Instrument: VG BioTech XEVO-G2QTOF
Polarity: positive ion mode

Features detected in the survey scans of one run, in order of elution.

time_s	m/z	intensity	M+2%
495	90.508	3.6e2	-
495	182.985	3.2e2	-
495	154.991	3.1e2	-
495	158.961	6.1e2	-
495	110.019	4.5e2	-
495	387.192	3.5e2	-
496	223.989	3.0e2	-
496	186.956	3.9e2	-
496	110.022	3.9e2	-
497	154.988	3.0e2	-
497	279.095	3.5e2	-
497	141.982	3.0e2	-
498	139.988	6.5e2	-
498	112.018	6.5e2	-
498	184.986	4.6e2	-
498	169.974	3.4e2	-
500	154.990	3.1e2	-
501	169.975	3.3e2	-
502	112.018	6.6e2	-
503	111.523	2.9e2	-
503	184.988	3.8e2	-
504	139.987	5.8e2	-
504	182.984	3.0e2	-
504	154.990	3.1e2	-
505	186.954	4.6e2	-
506	182.984	3.4e2	-
506	154.991	3.1e2	-
507	184.985	4.3e2	-
509	184.989	3.8e2	-
509	182.987	3.4e2	-
510	110.020	4.8e2	-
510	111.520	3.4e2	-
511	353.266	3.6e2	-
511	141.984	3.3e2	-
512	184.982	3.2e2	-
513	186.958	3.1e2	-
513	186.954	4.1e2	-
513	184.986	3.6e2	-
514	139.988	8.2e2	-
514	110.020	4.6e2	-
515	156.990	4.2e2	-
516	186.959	3.4e2	-
516	110.023	3.2e2	-
517	169.976	3.4e2	-
518	184.984	3.9e2	-
518	518.327	3.8e2	-
518	186.955	3.3e2	-
518	518.320	5.7e2	-
519	111.523	2.9e2	-
520	139.985	4.5e2	-
520	141.983	3.3e2	-
520	90.507	3.3e2	-
522	181.122	8.0e2	-
522	182.983	3.1e2	-
523	181.120	6.1e2	-
523	110.020	4.0e2	-
523	181.128	3.1e2	-
523	184.980	2.9e2	-
524	154.988	3.3e2	-
524	158.964	3.2e2	-
524	181.118	4.1e2	-
524	186.955	3.9e2	-
525	158.960	5.3e2	-
525	213.148	3.2e2	-
526	141.981	3.0e2	-
527	156.990	3.1e2	-
527	139.987	6.5e2	-
528	90.508	4.1e2	-
528	110.019	4.8e2	-
529	233.190	4.1e2	-
529	111.521	4.9e2	-
529	139.989	6.0e2	-
529	110.021	3.7e2	-
530	518.331	3.6e2	-
530	90.507	3.0e2	-
531	156.992	3.1e2	-
532	158.957	3.0e2	-
533	518.319	4.3e2	-
534	141.985	4.3e2	-
536	169.976	3.5e2	-
536	110.020	4.6e2	-
537	90.508	3.6e2	-
538	111.520	3.4e2	-
539	141.982	5.0e2	-
540	111.524	3.6e2	-
544	90.507	2.9e2	-
544	158.962	5.5e2	-
544	184.985	3.8e2	-
547	178.991	3.1e2	-
547	279.093	3.2e2	-
548	141.985	3.4e2	-
548	110.020	4.4e2	-
549	184.987	4.1e2	-
549	111.523	3.9e2	-
550	196.064	3.4e2	-
550	90.507	3.1e2	-
551	90.508	3.7e2	-
552	141.985	3.2e2	-
552	184.984	5.8e2	-
552	110.020	4.1e2	-
553	156.991	2.9e2	-
554	279.094	3.1e2	-
555	337.267	3.2e2	-
555	110.021	4.2e2	-
555	186.980	3.0e2	-
556	91.505	3.1e2	-
556	478.292	3.7e2	-
556	90.511	2.9e2	-
556	478.300	3.5e2	-
556	200.201	8.1e2	-
556	520.338	7.5e2	-
557	111.522	3.4e2	-
557	521.336	3.1e2	-
557	90.507	3.9e2	-
559	200.205	3.2e2	-
559	158.962	3.8e2	-
559	110.019	3.6e2	-
561	158.959	3.6e2	-
563	184.986	6.7e2	-
563	156.993	3.0e2	-
564	158.963	3.8e2	-
565	184.985	5.0e2	-
565	141.984	3.4e2	-
566	110.024	4.0e2	-
567	110.020	3.1e2	-
567	223.989	3.2e2	-
567	478.296	3.5e2	-
568	478.290	3.0e2	-
569	90.508	4.9e2	-
569	141.984	4.3e2	-
569	184.983	3.8e2	-
569	326.378	6.2e2	-
569	110.019	3.3e2	-
569	111.521	2.9e2	-
570	520.342	5.8e2	-
570	139.985	5.7e2	-
571	158.961	2.9e2	-
571	110.020	3.6e2	-
572	223.990	2.9e2	-
573	184.986	6.6e2	-
573	141.985	3.8e2	-
573	141.981	3.3e2	-
573	139.988	8.4e2	-
574	110.021	4.7e2	-
575	158.962	3.2e2	-
575	90.510	3.0e2	-
575	141.984	3.1e2	-
575	90.508	4.3e2	-
576	110.020	3.4e2	-
576	204.138	5.2e2	-
577	141.984	3.7e2	-
577	184.986	5.9e2	-
577	223.990	3.7e2	-
577	111.522	3.0e2	-
577	141.981	3.0e2	-
578	204.134	2.9e2	-
578	110.021	4.1e2	-
578	235.169	3.9e2	-
579	110.019	3.2e2	-
579	139.986	6.8e2	-
579	156.994	3.0e2	-
580	249.183	4.7e2	-
580	111.520	3.5e2	-
580	184.988	4.8e2	-
581	249.187	4.7e2	-
581	110.020	4.5e2	-
582	141.985	3.2e2	-
582	158.961	3.1e2	-
583	156.991	3.3e2	-
583	184.986	8.5e2	-
584	139.991	7.1e2	-
584	184.989	4.2e2	-
584	90.510	3.0e2	-
586	223.989	3.9e2	-
586	186.982	3.0e2	-
587	141.984	4.0e2	-
587	111.520	3.8e2	-
587	223.992	3.0e2	-
588	90.508	6.0e2	-
589	186.957	3.0e2	-
589	184.987	6.3e2	-
589	113.018	3.0e2	-
590	184.989	3.6e2	-
590	223.990	3.2e2	-
590	111.522	3.6e2	-
590	110.020	3.3e2	-
590	186.981	3.0e2	-
591	90.507	4.4e2	-
591	141.982	4.2e2	-
592	140.994	3.0e2	-
594	111.519	3.3e2	-
594	139.985	6.5e2	-
595	111.522	3.3e2	-
595	110.020	3.3e2	-
596	182.962	2.9e2	-
596	223.983	3.2e2	-
596	112.518	3.2e2	-
596	111.520	4.5e2	-
597	111.525	3.4e2	-
597	90.507	3.9e2	-
